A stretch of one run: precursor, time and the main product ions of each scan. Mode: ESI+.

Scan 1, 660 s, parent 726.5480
mass:
135.1190,140.0684,163.1450,184.0712,192.1934,266.2787,337.2651,361.2737,363.2859,364.2563,364.2970,365.2627,390.2750,486.3014,584.5114,585.5302,667.4880,685.4341,686.4397,687.4425,724.5294,726.5519
INTENSITY:
5,5,5,100,5,9,4,4,14,7,7,6,4,5,4,6,5,45,13,6,9,27

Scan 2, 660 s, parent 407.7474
mass:
86.0976,145.0034,153.0191,169.0179,184.0696,193.0494,197.0067,211.0268,237.0538,239.2240,263.2368,283.2745,291.1613,334.1671,335.1629,336.1523,337.1636,338.1570,339.1598,349.1975,367.9837,407.7506
INTENSITY:
13,11,13,12,13,10,16,12,11,12,12,11,12,21,20,11,100,14,27,12,11,11

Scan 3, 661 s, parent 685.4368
mass:
157.1183,184.0790,189.0048,217.1166,264.2718,272.1678,297.1461,349.0091,405.9314,409.7648,447.2829,573.5342,663.4514,664.6180,665.4524,682.4015,682.4537,682.5673,682.6555,683.5307,683.5547,685.4374
INTENSITY:
7,18,8,9,9,7,8,7,7,7,7,10,7,6,7,8,7,12,7,10,9,100

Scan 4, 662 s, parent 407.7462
mass:
124.9989,157.0132,163.0159,175.1155,175.9958,183.0114,184.0724,185.0089,190.9996,211.0220,219.0731,225.0397,239.2295,243.0521,255.0871,303.1799,335.1508,337.1671,339.1582,379.7037,390.7803,407.7466
INTENSITY:
30,34,72,36,31,27,65,27,40,27,39,27,31,47,28,31,48,100,54,46,41,93

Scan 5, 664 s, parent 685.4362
mass:
123.0272,147.1143,178.1669,217.1246,287.1764,287.2269,307.2635,389.2655,455.7178,497.2697,525.4467,547.5206,585.4742,641.1950,664.4573,666.4615,677.4216,681.5649,682.5488,683.5719,683.7630,685.4310
INTENSITY:
5,5,6,5,8,6,5,8,5,5,5,6,5,8,7,8,5,9,5,8,5,100

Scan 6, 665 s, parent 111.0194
mass:
78.9957,88.0043,97.0070,100.0133,101.0117,106.0142,111.0201
INTENSITY:
21,100,40,30,19,16,10

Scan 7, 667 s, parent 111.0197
mass:
88.0024,97.0070,98.0063,100.0130,101.0076,106.0139,106.0875
INTENSITY:
49,60,100,91,40,42,45

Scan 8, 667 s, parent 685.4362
mass:
107.0839,144.0719,184.0716,215.0525,217.1193,280.3105,311.2576,355.0623,384.1387,385.2054,389.2490,419.3938,440.2071,548.5034,552.3373,621.1591,641.1567,647.4532,665.4665,683.4795,683.5145,685.4360
INTENSITY:
3,4,5,4,4,5,6,4,4,4,4,4,8,4,5,4,3,4,10,7,7,100

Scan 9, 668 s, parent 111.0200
mass:
79.0000,88.0042,97.0096,98.0058,100.0110,106.0146,109.0150
INTENSITY:
14,34,100,14,27,15,27

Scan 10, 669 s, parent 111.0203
mass:
78.9999,88.0057,89.0024,97.0100,98.0068,98.9964,106.0131,109.0208
INTENSITY:
53,100,44,97,94,39,38,92

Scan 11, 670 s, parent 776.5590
mass:
86.0975,146.9819,184.0721,185.0717,294.3189,385.2742,386.2788,389.3051,392.2878,524.3052,575.5029,576.5117,597.4800,598.4924,635.5426,637.5563,721.4809,722.4819,772.6063,773.6177,774.5446,776.5633
INTENSITY:
16,78,100,9,8,48,12,6,17,6,21,8,50,24,20,7,76,18,16,14,11,53

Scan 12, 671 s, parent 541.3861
mass:
142.0249,163.0723,177.1014,184.0816,188.9167,197.0782,207.1803,219.1006,256.2652,262.1579,282.2778,337.2088,366.3348,373.2945,398.7638,402.2676,407.3094,485.3929,526.3798,539.3782,539.4403,541.3879
INTENSITY:
3,10,4,3,4,3,3,5,3,6,5,4,3,3,14,3,6,5,4,13,3,100

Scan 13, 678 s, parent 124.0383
mass:
105.0324,124.0388
INTENSITY:
9,100

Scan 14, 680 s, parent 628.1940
mass:
207.0283,223.0623,225.0410,226.0452,227.0373,265.0189,266.9965,281.0497,283.0402,285.0085,286.0026,297.0805,299.0616,300.0609,355.0691,356.0671,357.0622,371.1000,372.1009,373.0991,445.1198,446.1208
INTENSITY:
16,42,50,16,10,10,27,20,10,62,9,12,39,12,77,28,11,100,26,16,20,16

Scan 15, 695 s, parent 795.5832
mass:
86.0955,143.0864,164.0073,175.1444,184.0716,185.0771,186.0731,308.3079,538.5054,539.5212,650.5233,651.5414,653.5500,654.5540,655.5602,656.5618,755.5020,781.5590,791.5415,792.5266,792.5881,793.6020
INTENSITY:
3,2,3,3,100,7,3,2,4,3,2,4,27,14,3,3,3,2,12,3,14,9

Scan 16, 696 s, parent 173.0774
mass:
130.0660,133.9310,155.9665,173.0752
INTENSITY:
10,7,5,100

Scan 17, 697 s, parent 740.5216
mass:
120.9657,135.1142,164.0065,184.0716,308.2928,436.3296,495.2862,577.5220,599.4985,600.5061,601.5112,603.5341,604.5344,605.5463,664.4476,697.4874,698.4888,736.5637,737.5514,737.6099,738.5396,740.5248
INTENSITY:
32,9,37,59,10,10,11,27,17,27,17,47,28,27,9,12,10,10,25,9,27,100

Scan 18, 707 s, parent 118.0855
mass:
90.9342,118.0857
INTENSITY:
5,100

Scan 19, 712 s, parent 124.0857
mass:
100.9591,124.0855
INTENSITY:
5,100

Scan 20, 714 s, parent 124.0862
mass:
80.0461,124.0859
INTENSITY:
3,100

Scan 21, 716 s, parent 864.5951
mass:
135.0832,146.9806,149.1337,184.0724,203.1738,243.0273,263.0401,286.0692,292.3000,293.3001,296.3086,310.3106,362.2838,389.3044,390.2749,493.1820,534.3176,603.5330,846.6056,860.6265,862.6249,864.5975
INTENSITY:
9,10,8,88,9,16,8,42,72,15,9,19,9,9,29,9,58,24,17,9,14,100

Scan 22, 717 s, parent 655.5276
mass:
111.1032,120.9639,123.1145,125.1220,164.0057,164.1173,189.1590,263.2331,280.2644,289.2532,307.2307,308.2827,309.2726,328.2706,495.4493,533.4661,617.5388,618.5652,619.5725,635.5449,653.4791,655.5261
INTENSITY:
6,7,7,5,8,5,5,12,5,7,6,6,9,6,6,6,14,9,5,8,8,100

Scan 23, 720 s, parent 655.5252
mass:
119.0889,121.1043,137.1299,177.1220,217.1658,245.2319,289.2447,307.2670,418.1185,475.4043,521.3349,537.4064,571.5038,589.5369,617.5538,618.4050,618.5469,635.4681,652.4734,653.4689,653.5255,655.5292
INTENSITY:
4,5,4,4,4,8,6,5,4,5,4,4,13,4,20,4,8,5,5,5,6,100

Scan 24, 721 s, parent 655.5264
mass:
81.0719,133.0827,136.0814,190.0344,207.1644,245.2283,269.2299,309.2759,325.2774,355.2680,357.2887,445.3984,459.3845,571.4921,573.5264,617.5511,618.5572,618.5942,619.5670,635.5619,653.5245,655.5253
INTENSITY:
6,4,4,4,4,8,4,17,4,4,4,5,5,7,7,16,8,4,7,5,6,100

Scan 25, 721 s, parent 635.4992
mass:
83.0899,156.9986,163.1541,164.1420,203.1787,206.1667,249.2197,252.2748,295.2256,306.2425,374.1312,420.3922,436.9034,495.4405,496.4483,538.5113,617.5419,618.5491,619.5538,633.4795,633.5178,635.5027
INTENSITY:
11,10,10,10,10,10,15,11,10,12,10,13,11,58,19,17,13,15,14,26,23,100

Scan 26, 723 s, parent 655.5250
mass:
95.0867,143.1058,163.1555,205.1976,218.1432,249.1129,305.2875,307.2660,346.2403,357.2809,402.9043,499.4263,571.4940,572.5162,581.6942,617.5447,618.5560,619.5790,635.5484,652.5189,653.5123,655.5273
INTENSITY:
4,3,5,3,3,5,4,4,5,4,3,3,4,5,4,8,11,5,4,4,8,100

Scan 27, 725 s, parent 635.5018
mass:
96.0882,149.1325,213.1207,222.9258,263.2266,264.2691,303.2499,307.2574,309.2782,328.2544,329.2391,330.2466,495.4424,496.4567,517.3976,617.5528,618.5483,632.4869,632.5212,633.4714,633.5500,635.5001
INTENSITY:
16,17,18,15,16,18,17,21,56,23,16,22,47,20,15,35,16,32,21,37,38,100

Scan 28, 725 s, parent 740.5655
mass:
86.0963,120.9667,121.0968,137.1312,184.0709,263.2413,265.2457,306.2788,308.2933,337.2754,341.3023,482.3237,537.4921,558.4689,559.4674,599.5043,603.5354,604.5353,605.5451,682.4802,738.5355,740.5643
INTENSITY:
3,4,3,3,55,3,3,5,5,3,4,3,3,4,4,3,100,29,3,7,3,37

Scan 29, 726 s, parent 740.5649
mass:
95.0854,123.1170,125.0028,146.9802,149.1325,164.0097,184.0718,267.2621,306.2798,337.2768,339.2867,558.4894,559.4719,560.4794,599.5028,600.5002,603.4708,603.5349,604.5391,605.5538,682.4921,740.5661
INTENSITY:
2,3,2,2,3,2,32,2,3,3,2,5,3,2,3,3,2,100,22,3,2,21

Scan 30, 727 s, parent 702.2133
mass:
149.0455,223.0620,224.0608,225.0413,266.9962,281.0474,285.0080,297.0811,299.0596,355.0688,356.0689,357.0685,359.0279,360.0286,371.1008,372.1009,373.1004,429.0871,430.0864,445.1198,446.1166,702.2156
INTENSITY:
12,50,11,37,20,24,43,32,42,88,28,15,42,13,100,32,25,32,24,55,21,13

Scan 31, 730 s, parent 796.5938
mass:
124.9990,170.0316,184.0723,185.0766,237.2258,264.2686,361.2711,447.1998,538.5207,539.5088,556.5356,653.5495,654.5546,655.5601,657.5829,782.6520,792.5848,793.5379,793.5870,794.4200,794.6052,796.5977
INTENSITY:
3,1,100,6,2,5,2,1,6,1,1,7,3,2,2,2,3,2,3,1,16,14

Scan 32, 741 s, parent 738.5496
mass:
184.0726,185.0748,265.2491,278.2217,306.2470,308.2956,339.2966,563.5096,587.5025,597.4832,603.5322,734.4818,734.5654,734.6199,734.8127,735.4432,735.5699,735.8214,736.4840,736.5308,736.8179,738.5503
INTENSITY:
98,8,7,7,6,9,7,6,6,10,29,7,14,6,17,9,26,24,6,11,8,100

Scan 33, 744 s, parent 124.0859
mass:
80.0504,124.0865
INTENSITY:
2,100

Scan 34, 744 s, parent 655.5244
mass:
134.0257,147.1160,165.1686,198.1856,272.2389,309.2775,310.2756,315.1990,358.2726,437.3454,510.4617,511.4620,553.4913,563.5056,571.5152,617.5438,619.5701,637.4991,653.4016,653.4628,653.5176,655.5245
INTENSITY:
4,5,6,4,4,4,4,6,6,4,6,12,4,4,3,4,4,4,5,7,6,100

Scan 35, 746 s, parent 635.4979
mass:
84.0918,85.1034,114.0998,123.0796,151.1127,193.1635,246.2333,271.2359,311.2858,328.2349,330.2574,363.3123,467.4389,524.4501,564.4822,572.5365,606.2037,617.5495,633.2623,633.4763,633.5529,635.4955
INTENSITY:
8,9,8,8,13,12,13,10,9,13,15,12,8,8,12,8,11,24,8,17,10,100

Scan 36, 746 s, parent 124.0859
mass:
123.0535,123.0889,123.9641,124.0382,124.0639,124.0860
INTENSITY:
6,9,3,25,4,100

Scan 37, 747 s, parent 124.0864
mass:
107.0599,124.0863
INTENSITY:
3,100

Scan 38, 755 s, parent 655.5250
mass:
123.1146,151.1508,163.1520,171.0087,218.9000,259.1957,264.2343,269.1893,290.1916,301.2126,330.2098,334.3230,374.2473,398.3014,537.4105,573.5101,589.4986,617.5461,618.5382,619.5455,653.4999,655.5247
INTENSITY:
5,5,4,4,4,5,4,4,4,4,4,4,5,5,4,5,4,7,8,4,10,100

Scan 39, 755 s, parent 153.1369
mass:
121.0250,126.0971,126.9668,153.1362
INTENSITY:
10,6,8,100

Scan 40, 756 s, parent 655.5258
mass:
117.0680,123.0401,189.1573,199.1543,261.2195,263.2364,289.1742,307.2648,309.2838,324.3013,346.2458,433.3994,463.3609,557.4758,574.5138,589.4843,617.5496,618.5417,619.5657,620.6036,653.5176,655.5267
INTENSITY:
3,3,3,4,3,4,5,4,5,3,4,3,3,4,4,8,17,7,3,3,3,100

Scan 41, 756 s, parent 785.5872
mass:
86.0967,124.9981,146.9841,184.0718,185.0752,641.5838,781.5565,782.5696,782.6144,783.0346,783.5297,783.5627,784.0288,785.5858
INTENSITY:
2,4,1,100,5,2,4,5,3,1,3,4,2,6

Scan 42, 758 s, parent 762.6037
mass:
101.0709,124.9989,166.0640,184.0716,185.0749,186.0749,264.2686,282.2777,300.2855,582.5433,583.5467,600.5551,601.5624,603.5313,604.5439,605.5384,758.5718,759.4650,759.5707,759.6387,760.5823,760.6360
INTENSITY:
1,2,3,100,7,2,4,6,6,14,6,24,9,2,2,2,3,1,10,12,11,8

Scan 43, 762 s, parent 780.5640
mass:
86.0995,124.9996,146.9800,147.1146,184.0729,185.0729,264.2674,361.2759,362.2905,387.2866,484.2815,639.5739,640.5734,641.5936,693.9960,723.5060,725.5614,766.6598,777.5525,778.5225,778.5925,780.5629
INTENSITY:
3,4,4,2,100,5,5,5,2,7,2,5,2,5,3,2,2,3,2,3,7,18

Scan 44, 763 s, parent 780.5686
mass:
97.1026,124.9985,146.9814,184.0715,185.0750,264.2646,361.2723,362.2704,387.2850,598.5402,604.6038,639.5676,640.5745,641.5776,642.5600,642.6010,776.5463,776.5980,777.5653,777.6124,778.5531,780.5634
INTENSITY:
3,6,5,100,3,6,11,3,4,3,4,6,4,3,3,3,3,5,3,4,7,32

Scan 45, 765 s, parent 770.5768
mass:
86.0941,95.0865,120.9675,124.9974,146.9796,164.0063,184.0722,185.0755,291.2154,341.3067,625.5026,626.5425,627.5413,628.5139,629.5518,630.5549,631.5621,728.4777,766.5810,767.5701,768.5801,768.6596
INTENSITY:
1,1,2,3,3,1,100,6,1,2,1,1,4,1,20,10,3,1,2,5,10,2

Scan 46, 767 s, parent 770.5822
mass:
124.9981,149.0442,184.0722,185.0780,223.0630,225.0433,266.9960,285.0072,299.0612,341.0151,355.0688,359.0267,371.1000,445.1187,625.5092,629.4954,629.5500,630.5566,708.4946,709.5235,767.5684,768.5941
INTENSITY:
2,2,100,5,2,3,2,4,4,2,4,3,2,2,2,2,13,7,2,2,3,9

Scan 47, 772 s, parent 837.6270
mass:
86.0950,124.9980,146.9832,147.9822,184.0725,185.0761,186.0750,204.1581,341.2897,490.2410,649.5167,650.5150,651.5191,652.5297,653.5497,774.4626,774.5197,775.5273,833.5875,834.5927,835.5999,837.6182
INTENSITY:
3,8,9,2,100,11,4,2,3,3,4,12,7,3,3,3,12,6,43,38,15,13

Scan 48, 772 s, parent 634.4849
mass:
81.0688,123.1195,163.1456,257.2112,262.2513,271.2247,272.2293,280.2682,305.2463,364.2579,365.2721,394.2373,493.4585,527.4868,538.5226,550.4388,601.5246,616.6009,619.5345,631.5300,632.5064,634.4846
INTENSITY:
17,25,36,25,18,100,21,24,24,52,17,25,39,20,18,17,29,19,21,33,33,45

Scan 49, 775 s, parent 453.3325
mass:
85.0993,186.9803,187.0352,196.0895,205.0405,273.2509,347.0306,451.1540,451.2976,451.3917,453.3279
INTENSITY:
5,5,100,6,5,4,5,5,3,6,97

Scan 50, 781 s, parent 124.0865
mass:
84.0447,124.0867
INTENSITY:
2,100

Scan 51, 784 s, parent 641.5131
mass:
95.0887,123.1219,134.0315,161.1329,193.0971,201.1228,252.2603,264.2692,279.2303,333.1772,337.2791,338.2722,359.2559,391.3266,443.3297,528.4703,574.5186,603.5219,638.5906,639.4451,639.5308,641.5156
INTENSITY:
15,7,6,5,5,5,5,5,4,4,7,6,6,7,5,7,6,6,5,6,37,100

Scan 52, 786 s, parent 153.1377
mass:
109.0694,153.1341
INTENSITY:
15,100

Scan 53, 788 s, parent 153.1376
mass:
152.0890,153.0288,153.1132,153.1355
INTENSITY:
16,5,9,100

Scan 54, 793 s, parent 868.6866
mass:
123.0830,135.1174,179.1799,184.0705,203.1247,292.2987,310.3111,311.3053,328.3198,409.6632,416.3256,460.9893,502.3291,594.3822,674.6823,692.6593,702.6329,710.6712,711.6644,864.6454,865.6205,868.6862
INTENSITY:
2,1,1,4,1,4,3,1,2,2,1,1,2,1,1,7,1,7,4,1,2,100

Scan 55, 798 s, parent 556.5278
mass:
83.0911,123.1147,155.0854,252.2686,253.2713,256.2633,264.2669,265.2175,265.2688,282.2772,283.2818,300.2892,304.1891,318.2961,507.4896,517.7830,518.4916,536.5020,537.5071,538.5187,539.5246,556.5332
INTENSITY:
2,3,2,20,4,4,100,2,20,19,4,13,2,4,4,2,11,55,24,21,3,53

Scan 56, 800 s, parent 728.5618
mass:
184.0724,252.2585,264.2661,265.2688,282.2711,337.2728,339.2888,340.2945,390.2752,392.2937,548.5420,549.5417,587.5186,666.4898,710.5895,711.5894,725.4983,725.5623,726.1634,726.4971,726.5504,728.5588
INTENSITY:
100,10,83,14,17,16,34,7,7,7,22,12,9,11,25,11,13,24,16,7,21,26

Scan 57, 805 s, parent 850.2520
mass:
223.0618,266.9937,281.0489,282.2747,285.0076,297.0811,299.0587,300.0627,355.0679,356.0688,357.0581,359.0255,371.0992,372.1024,373.0974,429.0878,445.1170,446.1199,666.6435,684.6489,685.6474,850.2530
INTENSITY:
34,21,41,18,40,16,54,15,100,24,19,47,87,31,20,31,43,17,24,32,18,15

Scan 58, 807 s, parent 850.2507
mass:
223.0619,225.0414,266.9987,281.0474,285.0063,297.0807,299.0605,355.0687,356.0666,357.0663,359.0278,371.1010,372.1009,373.0943,429.0869,445.1188,446.1188,684.6519,685.6488,782.5717,815.2208,850.2509
INTENSITY:
32,15,23,20,26,15,43,75,17,17,27,100,61,27,25,57,24,48,20,16,14,30

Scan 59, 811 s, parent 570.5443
mass:
83.0624,85.0635,123.1164,164.9197,223.1668,266.2840,267.2943,284.2938,285.3072,315.3101,327.2591,327.3104,381.3194,525.4689,534.5195,535.5281,552.5361,553.5371,567.5783,567.8593,568.5618,570.5510
INTENSITY:
7,7,7,20,7,28,7,33,7,7,8,8,7,11,21,9,58,13,10,7,9,100

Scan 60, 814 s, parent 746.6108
mass:
106.0852,117.0708,124.9991,133.0992,164.0040,166.1541,184.0740,363.9169,385.2665,603.5129,603.5577,604.5349,609.4860,609.5253,631.4583,678.5961,707.5029,709.5041,709.5959,743.5579,744.5942,746.6096
INTENSITY:
4,4,6,4,4,3,100,4,4,3,5,4,5,8,3,7,3,4,5,4,9,31

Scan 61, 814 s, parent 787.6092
mass:
125.0011,146.9806,184.0742,185.0744,578.5309,579.5261,600.4988,601.5079,606.6214,624.6319,628.5873,647.5057,724.4942,725.5121,783.5748,783.6447,783.8721,784.2181,784.5813,785.2464,785.5810,787.6113
INTENSITY:
2,10,100,6,2,2,2,4,3,3,2,3,3,2,19,2,4,3,18,2,4,17

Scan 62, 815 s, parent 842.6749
mass:
184.0722,185.0762,264.2701,265.2630,282.2793,300.2882,310.3061,644.5932,662.6041,663.6066,664.6218,666.6316,680.6160,681.6237,682.6307,782.5648,838.6414,839.6456,840.5325,840.6400,841.0786,842.6664
INTENSITY:
100,13,10,6,28,16,6,8,30,19,8,7,66,26,14,9,14,22,26,25,5,11

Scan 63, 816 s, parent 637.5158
mass:
97.0987,121.1023,123.1150,133.1012,177.1273,179.1400,217.1919,263.1900,273.1786,330.2074,330.2510,331.2583,350.1462,414.2384,571.5056,600.4742,619.5563,634.5128,634.6637,635.5045,635.9951,637.5137
INTENSITY:
6,8,6,7,9,6,5,6,12,5,57,7,5,7,7,6,7,9,5,10,5,100

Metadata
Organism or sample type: Mus musculus
Mass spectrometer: maXis
Preparation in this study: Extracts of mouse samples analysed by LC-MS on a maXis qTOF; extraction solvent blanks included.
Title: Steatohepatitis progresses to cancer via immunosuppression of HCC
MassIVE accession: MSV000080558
